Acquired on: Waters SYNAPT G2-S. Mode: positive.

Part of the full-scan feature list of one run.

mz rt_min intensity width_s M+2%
750.4934 10.64 2.7e3 66 -
724.4691 10.64 2.6e3 75 -
756.4980 10.64 2.4e3 70 -
761.3154 10.64 2.4e3 42 -
796.2957 10.64 2.2e3 38 -
729.8754 10.64 2.0e3 49 -
762.6944 10.64 2.0e3 24 -
749.4764 10.72 3.8e3 58 -
794.6017 10.72 3.1e3 29 -
754.4769 10.72 3.1e3 24 -
741.4596 10.72 2.9e3 54 -
713.4529 10.72 2.8e3 63 -
762.4782 10.72 2.8e3 53 -
832.5456 10.72 2.8e3 25 -
753.4982 10.72 2.7e3 42 -
737.2713 10.72 2.4e3 29 -
834.5958 10.78 3.1e4 33 15
699.4493 10.78 3.8e3 62 -
770.4883 10.78 3.4e3 74 -
778.5082 10.78 3.2e3 58 -
728.4678 10.78 2.7e3 29 -
727.4758 10.78 2.4e3 45 -
726.2851 10.78 2.2e3 29 -
694.4288 10.78 2.2e3 20 -
682.4247 10.78 1.9e3 58 -
738.4700 10.86 3.8e3 46 -
799.4991 10.86 3.0e3 29 -
765.5001 10.86 2.9e3 104 -
769.4786 10.86 2.6e3 29 -
767.4710 10.86 2.5e3 61 -
833.5317 10.86 2.5e3 37 -
763.4756 10.86 2.3e3 46 -
720.4580 10.86 2.2e3 20 -
792.7076 10.86 2.2e3 46 -
844.5508 10.86 2.0e3 58 -
758.5032 10.86 1.9e3 25 -
768.5879 10.92 2.5e3 37 -
695.4384 10.92 2.2e3 37 -
845.5378 10.92 2.0e3 58 -
779.2858 10.92 1.9e3 34 -
